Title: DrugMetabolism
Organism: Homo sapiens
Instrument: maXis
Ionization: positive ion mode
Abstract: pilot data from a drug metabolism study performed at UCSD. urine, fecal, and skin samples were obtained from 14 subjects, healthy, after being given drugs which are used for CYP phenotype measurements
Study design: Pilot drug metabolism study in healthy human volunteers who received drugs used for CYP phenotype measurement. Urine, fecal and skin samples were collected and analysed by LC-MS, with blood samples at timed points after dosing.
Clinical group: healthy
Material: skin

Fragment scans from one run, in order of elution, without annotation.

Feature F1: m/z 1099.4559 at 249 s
[195.0694] 1
[219.1170] 1
[231.1365] 1
[245.1250] 1
[252.8896] 1
[272.1442] 1
[335.1226] 1
[357.2195] 2
[358.2383] 1
[417.2380] 2
[465.3305] 1
[477.2641] 1
[498.2994] 1
[597.3064] 2
[639.3451] 2
[649.3639] 1
[741.3289] 1
[758.4502] 1
[781.3915] 1
[785.3645] 1
[795.3184] 1
[799.3649] 3
[859.3702] 2
[919.4072] 3
[920.4045] 2
[979.4244] 3
[980.4106] 2
[981.4234] 1
[1039.4353] 11
[1040.4357] 3
[1041.4418] 2
[1042.4183] 1
[1095.5531] 2
[1096.4973] 2
[1097.4333] 1
[1099.4558] 100

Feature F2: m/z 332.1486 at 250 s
[105.0281] 5
[149.0562] 100
[150.0596] 11

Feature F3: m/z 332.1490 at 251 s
[105.0283] 6
[149.0562] 100
[150.0596] 9

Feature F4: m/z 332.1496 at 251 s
[105.0280] 6
[149.0561] 100
[150.0587] 10

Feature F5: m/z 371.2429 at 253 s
[95.0804] 9
[97.1083] 9
[105.0261] 5
[109.0964] 5
[123.0720] 5
[125.0898] 10
[127.1034] 11
[130.0488] 5
[131.0845] 4
[149.0565] 19
[159.0362] 4
[163.0970] 5
[171.0988] 10
[172.1196] 7
[183.1352] 5
[189.1118] 27
[193.9594] 5
[201.1451] 6
[215.0558] 5
[225.0674] 11
[227.0477] 5
[227.0905] 5
[227.1322] 11
[263.2235] 5
[268.2641] 8
[269.1414] 7
[271.0150] 4
[297.1726] 5
[319.0952] 7
[325.6636] 7
[327.1938] 6
[351.1761] 7
[361.0047] 5
[369.2600] 10
[369.3131] 11
[371.2428] 100

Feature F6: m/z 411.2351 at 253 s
[111.0739] 4
[128.0565] 3
[133.0816] 3
[142.0891] 4
[148.1180] 5
[151.0766] 3
[168.0354] 3
[181.1650] 3
[187.0926] 4
[195.0990] 4
[199.1558] 4
[217.0731] 3
[231.1753] 3
[235.1369] 3
[241.0308] 4
[243.2000] 3
[248.0663] 4
[261.1407] 4
[271.0735] 4
[271.2281] 3
[275.2040] 5
[296.2012] 3
[320.1263] 3
[323.2554] 12
[345.1223] 3
[364.3577] 3
[366.3755] 3
[374.2304] 3
[393.1339] 3
[393.2702] 5
[393.3719] 3
[397.2740] 4
[409.1764] 3
[409.2203] 3
[409.2681] 10
[411.2341] 100

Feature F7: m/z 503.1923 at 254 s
[105.0280] 3
[149.0558] 100
[150.0585] 7
[193.0830] 16
[293.0985] 8
[337.1257] 13
[501.2917] 5
[501.3245] 7

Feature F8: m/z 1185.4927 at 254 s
[168.0685] 1
[169.1020] 1
[171.1186] 1
[178.0762] 1
[219.1091] 1
[336.1772] 1
[443.2647] 1
[563.3087] 1
[564.3055] 1
[582.3157] 1
[612.2620] 1
[623.3196] 1
[689.4239] 1
[743.3690] 1
[765.3413] 1
[825.3760] 1
[826.3719] 1
[848.2826] 1
[885.4034] 1
[886.3920] 1
[945.4120] 1
[946.4272] 1
[1005.4380] 2
[1006.4197] 1
[1007.4260] 1
[1009.6110] 1
[1065.4474] 5
[1065.5531] 1
[1066.4626] 2
[1066.6088] 1
[1125.4609] 6
[1126.4741] 2
[1127.5254] 1
[1183.4824] 1
[1183.7526] 1
[1185.4929] 100

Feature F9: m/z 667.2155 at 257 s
[233.0733] 3
[335.2206] 3
[337.1038] 100
[337.2350] 8
[338.1084] 19
[338.2350] 3
[339.2459] 5
[353.1006] 12
[354.0994] 3
[664.3949] 3
[665.3639] 7
[665.4003] 6

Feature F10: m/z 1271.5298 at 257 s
[179.0886] 1
[338.2360] 1
[830.3865] 1
[852.3770] 1
[971.4200] 1
[1031.4446] 1
[1032.4418] 1
[1091.4633] 2
[1092.4321] 1
[1093.4647] 1
[1151.4935] 2
[1152.4895] 2
[1153.4973] 1
[1162.4956] 1
[1211.5258] 5
[1212.5051] 3
[1213.5250] 1
[1214.9541] 1
[1253.5750] 1
[1255.2864] 1
[1267.5619] 1
[1268.5255] 1
[1268.7170] 1
[1269.4714] 1
[1271.5288] 100

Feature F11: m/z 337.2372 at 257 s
[335.2124] 12
[337.2330] 100

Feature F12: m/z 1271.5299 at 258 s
[227.1172] 1
[239.1245] 1
[253.2527] 1
[257.2505] 1
[510.2985] 1
[736.4163] 1
[738.2550] 1
[754.3403] 1
[826.4506] 1
[877.5632] 1
[911.4186] 1
[956.3909] 1
[1008.3181] 1
[1011.5033] 1
[1031.4351] 1
[1061.0327] 1
[1091.4807] 1
[1092.4629] 1
[1151.2391] 1
[1151.4819] 2
[1152.4794] 2
[1153.5068] 1
[1211.5051] 7
[1211.6034] 1
[1212.5146] 4
[1213.4623] 1
[1213.5317] 1
[1256.5383] 1
[1259.8448] 1
[1267.5658] 1
[1267.6710] 1
[1268.5551] 1
[1268.6456] 1
[1269.4623] 1
[1269.5309] 1
[1271.5300] 100

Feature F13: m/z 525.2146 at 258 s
[107.0814] 2
[139.1127] 2
[149.0597] 3
[157.0467] 2
[191.1381] 3
[195.1345] 2
[209.1520] 2
[210.1169] 2
[221.1526] 3
[245.1666] 2
[251.1250] 3
[252.1300] 2
[261.1074] 3
[262.1103] 2
[290.0939] 2
[305.1016] 13
[308.1037] 2
[309.1953] 2
[335.1881] 2
[357.2753] 2
[367.2056] 2
[371.7016] 2
[404.2264] 2
[408.6896] 2
[409.1267] 8
[410.1209] 3
[415.3310] 2
[462.4528] 2
[469.3638] 2
[471.3481] 2
[487.3391] 3
[491.3069] 2
[522.3497] 4
[523.2965] 5
[523.3646] 5
[525.2103] 100

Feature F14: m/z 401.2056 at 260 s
[105.0189] 3
[123.0769] 2
[125.0995] 3
[135.0664] 2
[137.0921] 2
[149.0481] 4
[158.0085] 2
[196.0913] 3
[200.0839] 2
[202.0783] 2
[203.0701] 4
[209.1147] 2
[229.0336] 2
[233.0661] 2
[235.0640] 4
[249.1613] 2
[254.0734] 2
[254.0961] 2
[277.2161] 2
[282.1495] 3
[287.1799] 3
[291.2055] 2
[296.1742] 2
[298.1508] 2
[306.2485] 3
[345.1478] 5
[349.1284] 3
[383.2104] 2
[385.2774] 3
[396.6748] 2
[398.2636] 2
[399.1951] 3
[399.2480] 6
[399.3192] 5
[399.6917] 2
[401.2070] 100

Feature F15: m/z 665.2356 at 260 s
[337.1048] 45
[338.1088] 6
[351.1209] 100
[352.1245] 15
[353.1296] 4
[663.3776] 6

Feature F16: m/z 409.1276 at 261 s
[81.0686] 5
[93.0591] 6
[95.0434] 4
[121.0952] 5
[155.1045] 5
[163.0700] 14
[180.0729] 5
[183.1116] 5
[189.1114] 4
[191.0623] 4
[191.0997] 4
[201.0899] 5
[201.1559] 4
[215.0628] 4
[233.1830] 5
[243.0562] 7
[251.1675] 5
[271.9286] 5
[275.1971] 11
[279.1989] 7
[333.1595] 5
[346.2873] 4
[353.2048] 5
[355.2235] 6
[359.2181] 4
[361.2725] 6
[371.1878] 5
[385.1962] 6
[387.2000] 5
[391.2051] 5
[393.2573] 5
[405.1591] 8
[407.1259] 8
[407.1889] 8
[407.2455] 9
[409.1284] 100

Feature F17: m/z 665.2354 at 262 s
[87.0345] 3
[253.1424] 3
[311.1545] 3
[333.2037] 5
[335.1187] 4
[337.1035] 93
[338.1069] 14
[348.2251] 3
[351.1198] 100
[352.1208] 25
[353.1268] 5
[355.1098] 3
[355.1506] 25
[356.1396] 3
[365.1416] 4
[444.2963] 3
[458.2184] 3
[488.3341] 3
[505.3507] 4
[662.3719] 5
[663.2527] 10
[663.3353] 5
[663.3879] 14
[663.4304] 14

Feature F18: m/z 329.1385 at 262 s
[81.0616] 3
[119.0434] 39
[119.0728] 4
[120.0474] 4
[133.0996] 3
[137.0725] 3
[137.0952] 5
[149.0567] 79
[150.0306] 3
[150.0602] 10
[155.0441] 3
[156.1359] 4
[163.0330] 4
[163.0723] 100
[164.0774] 19
[165.0760] 4
[173.1079] 3
[195.1337] 3
[205.1833] 4
[220.0555] 4
[243.2193] 4
[251.1978] 4
[257.1908] 3
[292.2467] 3
[293.2505] 4
[294.2458] 4

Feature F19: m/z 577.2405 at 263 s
[105.0284] 8
[115.1073] 3
[133.0803] 4
[144.0670] 3
[149.0555] 100
[150.0644] 7
[167.0920] 4
[175.1078] 3
[193.0834] 27
[194.0894] 5
[209.1503] 3
[227.1223] 5
[250.1431] 4
[261.1103] 19
[267.1549] 4
[268.1649] 4
[275.1254] 12
[293.1695] 5
[295.1605] 3
[307.1170] 37
[308.1258] 18
[309.1215] 5
[337.1037] 17
[351.1394] 12
[351.1916] 3
[352.1520] 4
[361.1974] 7
[367.1456] 5
[385.1633] 5
[388.2410] 4
[394.3327] 3
[483.3393] 4
[518.2214] 3
[557.3311] 10
[575.3206] 25
[575.3851] 9

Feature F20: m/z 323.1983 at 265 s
[97.0597] 7
[107.0848] 7
[109.0003] 18
[133.0137] 6
[136.9947] 100
[137.0552] 7
[137.0927] 10
[138.9770] 25
[155.0064] 19
[156.9868] 15
[165.0523] 9
[193.0611] 16
[193.1551] 6
[195.0207] 9
[206.1537] 12
[211.0702] 52
[213.0480] 25
[225.1426] 9
[233.1574] 6
[249.0389] 7
[261.1055] 9
[265.2614] 8
[267.1389] 31
[275.2359] 7
[276.0923] 7
[302.1995] 8
[304.2358] 11
[307.1734] 11
[307.2632] 16
[308.2751] 12
[313.1801] 10
[321.1307] 9
[321.1645] 11
[321.2029] 28
[321.2414] 13
[323.2025] 95

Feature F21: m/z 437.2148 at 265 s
[98.9720] 6
[119.0811] 8
[139.1051] 7
[145.0602] 6
[149.0892] 6
[153.1283] 7
[155.1495] 8
[171.0533] 9
[213.1042] 9
[217.1975] 9
[247.2505] 6
[264.1318] 6
[273.1857] 8
[274.1118] 10
[275.1692] 8
[276.1357] 6
[291.2079] 6
[292.2081] 7
[307.1864] 8
[333.2390] 6
[363.1537] 10
[370.2421] 7
[375.1619] 6
[377.1831] 6
[377.2237] 9
[390.1476] 7
[391.1564] 10
[394.7071] 7
[411.3272] 8
[414.1831] 6
[416.1874] 10
[422.2535] 6
[430.1854] 6
[434.2500] 9
[435.2709] 45
[437.2133] 100

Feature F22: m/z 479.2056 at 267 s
[82.0541] 1
[123.0755] 2
[165.0886] 2
[177.1535] 1
[187.1371] 1
[188.0685] 2
[207.1180] 2
[212.0549] 2
[221.1455] 1
[233.0873] 1
[244.1440] 1
[261.1092] 2
[262.1143] 1
[267.1272] 2
[300.0109] 1
[300.2065] 1
[303.1902] 1
[335.1873] 3
[345.2056] 2
[355.2935] 2
[357.2032] 2
[364.2040] 1
[387.1528] 2
[399.3339] 1
[405.1606] 2
[419.3320] 2
[423.1822] 2
[428.1959] 2
[441.2287] 2
[447.2994] 2
[460.3457] 2
[463.3265] 2
[476.2807] 2
[477.2611] 6
[477.3169] 6
[479.2036] 100

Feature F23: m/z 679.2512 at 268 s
[335.2198] 3
[337.1044] 100
[338.1084] 21
[365.1353] 64
[366.1387] 14
[676.9006] 5
[677.4145] 3

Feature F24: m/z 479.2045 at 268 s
[83.0737] 5
[95.0805] 10
[133.0859] 4
[138.1314] 4
[149.0923] 5
[155.1009] 7
[173.1256] 5
[175.1232] 4
[181.1211] 6
[183.0773] 5
[183.1276] 4
[189.1296] 5
[217.1329] 4
[217.1732] 4
[218.1336] 5
[223.1093] 5
[235.1256] 4
[296.1765] 5
[309.2172] 6
[310.1118] 6
[362.1243] 8
[367.2435] 4
[395.2325] 4
[440.2870] 6
[445.2913] 4
[453.1886] 4
[458.3130] 5
[459.3499] 6
[461.2936] 4
[465.3230] 5
[467.2249] 5
[470.2327] 5
[476.2773] 5
[477.2788] 18
[477.3210] 14
[479.2045] 100

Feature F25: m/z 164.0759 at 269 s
[105.0277] 100
[106.0327] 15
[164.0748] 47

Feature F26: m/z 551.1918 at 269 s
[105.0278] 3
[149.0562] 100
[150.0602] 7
[193.0831] 29
[194.0873] 6
[341.1041] 4

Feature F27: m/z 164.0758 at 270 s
[105.0284] 100
[106.0327] 7
[164.0756] 52

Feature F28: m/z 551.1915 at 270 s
[105.0286] 11
[133.0828] 4
[149.0561] 100
[150.0576] 11
[163.0714] 7
[193.0823] 26
[194.0851] 6
[239.0912] 3
[254.1433] 4
[289.6851] 3
[333.0920] 5
[341.1018] 10
[351.1358] 3
[385.1384] 4
[420.1971] 3
[421.2650] 3
[493.2403] 5
[548.3189] 4
[548.3779] 22
[549.2833] 4
[549.3400] 17
[549.3868] 8

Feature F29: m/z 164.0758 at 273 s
[105.0283] 100
[106.0322] 11
[164.0753] 41

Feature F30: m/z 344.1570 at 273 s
[105.0281] 11
[163.0723] 100
[164.0758] 10
